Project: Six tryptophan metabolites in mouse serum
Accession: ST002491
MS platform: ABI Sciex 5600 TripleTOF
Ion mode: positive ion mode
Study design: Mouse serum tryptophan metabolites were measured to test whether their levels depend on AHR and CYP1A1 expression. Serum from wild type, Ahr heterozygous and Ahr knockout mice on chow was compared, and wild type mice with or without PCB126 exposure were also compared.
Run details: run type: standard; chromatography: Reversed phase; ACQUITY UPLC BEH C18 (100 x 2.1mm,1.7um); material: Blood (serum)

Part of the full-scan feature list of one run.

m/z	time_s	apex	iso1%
790.603	1081	9.6e2	-
428.785	1081	9.6e2	-
783.642	1083	1.1e3	-
826.049	1083	1.0e3	-
859.593	1083	9.6e2	-
401.741	1083	9.2e2	-
436.782	1083	8.8e2	-
319.161	1083	8.4e2	-
884.507	1083	7.8e2	-
69.994	1083	4.0e2	-
273.166	1083	3.0e2	-
876.593	1086	1.2e3	-
820.073	1086	1.1e3	-
840.517	1086	9.3e2	-
892.527	1086	8.0e2	-
922.485	1088	1.0e3	-
762.079	1088	8.4e2	-
136.112	1088	5.0e2	-
725.529	1091	1.2e3	-
162.077	1091	5.0e2	-
98.000	1091	4.2e2	-
796.077	1093	1.2e3	79
788.044	1093	1.1e3	-
391.286	1093	1.1e3	-
423.259	1093	9.3e2	-
700.530	1093	7.1e2	-
389.250	1093	5.3e2	-
158.961	1093	5.2e2	-
659.285	1095	1.1e3	-
363.184	1095	1.1e3	-
85.941	1095	6.6e2	-
123.097	1095	5.5e2	-
730.575	1098	1.1e3	-
843.572	1098	1.1e3	-
906.568	1098	9.3e2	-
410.757	1098	8.9e2	-
340.190	1098	8.8e2	-
923.494	1098	8.6e2	-
399.255	1100	9.3e2	-
862.628	1100	8.8e2	-
145.953	1100	5.3e2	-
404.783	1105	1.1e3	-
437.274	1105	6.5e2	-
889.504	1105	6.2e2	-
862.501	1107	1.2e3	-
343.177	1107	1.2e3	-
815.047	1107	1.1e3	-
812.538	1110	1.1e3	-
492.347	1110	7.7e2	-
787.494	1110	7.7e2	-
313.150	1110	7.0e2	-
826.058	1112	1.0e3	-
393.287	1112	7.6e2	-
776.554	1112	7.6e2	-
399.308	1112	6.0e2	-
408.368	1114	1.1e3	-
882.597	1114	1.1e3	-
748.524	1114	1.0e3	-
228.196	1114	7.4e2	-
854.465	1117	9.3e2	-
100.956	1117	8.1e2	-
184.985	1117	7.5e2	-
373.218	1117	5.9e2	-
84.994	1117	5.8e2	-
752.551	1119	1.2e3	-
340.186	1119	1.2e3	-
884.500	1119	9.6e2	-
815.569	1119	9.6e2	-
434.761	1119	5.9e2	-
866.507	1119	5.5e2	-
789.057	1121	1.2e3	-
807.063	1121	8.3e2	-
759.182	1121	6.5e2	-
399.251	1121	5.7e2	-
217.107	1121	4.5e2	-
413.320	1124	9.5e2	-
108.080	1124	8.7e2	-
813.042	1124	7.3e2	-
810.092	1124	7.3e2	-
319.164	1124	5.7e2	-
790.051	1126	1.2e3	-
813.056	1126	1.1e3	-
774.551	1126	1.0e3	-
363.180	1126	8.9e2	-
797.076	1126	8.2e2	-
676.452	1126	7.2e2	-
182.960	1126	6.7e2	-
841.528	1129	1.2e3	-
901.510	1129	8.8e2	-
820.070	1129	8.0e2	-
436.252	1129	7.7e2	-
476.309	1129	4.3e2	-
445.766	1129	4.1e2	-
397.185	1131	1.1e3	-
876.599	1131	1.1e3	-
775.557	1131	1.1e3	-
126.962	1131	1.0e3	-
834.043	1131	7.1e2	-
783.502	1131	7.1e2	-
838.513	1131	4.7e2	-
422.258	1133	1.2e3	-
409.255	1133	1.1e3	77
700.528	1133	1.1e3	-
361.165	1133	1.1e3	-
337.168	1133	1.0e3	-
817.068	1133	9.6e2	155
433.764	1133	9.6e2	-
812.048	1133	9.5e2	-
391.283	1133	8.6e2	-
492.341	1133	7.0e2	-
369.351	1133	5.7e2	-
313.145	1133	5.2e2	-
404.781	1136	1.2e3	-
731.592	1136	7.9e2	-
809.072	1138	1.2e3	-
437.278	1138	1.0e3	-
250.179	1138	1.0e3	-
480.335	1138	9.0e2	-
441.207	1138	5.1e2	-
852.599	1140	1.1e3	-
868.527	1140	9.3e2	-
846.533	1140	7.8e2	-
772.520	1140	7.6e2	-
884.487	1140	6.1e2	-
331.209	1140	6.1e2	-
394.749	1140	4.7e2	-
869.542	1143	1.1e3	-
309.131	1143	1.0e3	-
800.040	1143	9.5e2	126
821.538	1143	8.7e2	-
922.482	1143	8.5e2	-
405.290	1143	7.4e2	-
476.304	1143	5.0e2	-
421.761	1145	1.1e3	-
389.250	1145	9.7e2	-
843.579	1145	7.7e2	-
725.530	1145	6.7e2	-
877.595	1145	5.2e2	-
877.513	1145	4.9e2	-
329.195	1145	3.0e2	-
848.538	1148	1.2e3	-
436.776	1148	1.1e3	-
852.548	1148	1.1e3	-
875.551	1148	9.0e2	-
868.557	1148	8.4e2	-
414.268	1148	5.6e2	-
384.325	1148	4.8e2	-
732.485	1148	3.6e2	-
883.497	1150	9.4e2	-
834.508	1150	4.9e2	-
485.237	1150	4.3e2	-
906.492	1152	9.7e2	-
416.760	1155	2.3e2	-
273.166	1159	2.8e2	-
331.209	1162	3.2e2	-
209.934	1162	3.1e2	-
225.911	1162	3.0e2	-
489.303	1162	2.5e2	-
108.080	1162	2.0e2	-
299.146	1162	1.8e2	-
329.156	1162	1.7e2	-
135.925	1162	1.6e2	-
149.987	1162	1.4e2	-
61.008	1162	1.3e2	-
241.105	1164	3.8e2	-
417.246	1164	2.1e2	-
157.083	1164	2.1e2	-
184.885	1164	1.9e2	-
55.008	1167	2.4e2	-
61.039	1167	1.6e2	-
272.884	1169	1.7e2	-
348.783	1171	5.3e2	-
286.830	1171	4.7e2	-
314.824	1171	3.9e2	-
129.934	1171	2.7e2	-
302.800	1171	2.7e2	-
313.814	1171	2.6e2	-
254.913	1171	2.6e2	-
90.903	1171	2.1e2	-
426.763	1171	1.5e2	-
358.811	1174	9.6e2	-
239.889	1174	7.4e2	-
420.787	1174	7.4e2	-
370.835	1174	6.8e2	32
274.858	1174	5.6e2	-
212.881	1174	5.2e2	-
391.785	1174	3.6e2	-
384.757	1174	3.0e2	-
341.809	1174	2.1e2	-
228.863	1174	2.1e2	-
95.953	1176	7.5e2	-
359.815	1176	5.9e2	-
387.815	1176	5.5e2	-
349.785	1176	4.3e2	-
463.718	1176	4.2e2	-
537.715	1176	4.1e2	-
356.817	1176	3.9e2	-
376.831	1176	3.6e2	-
120.968	1178	9.0e2	-
271.891	1178	3.1e2	-
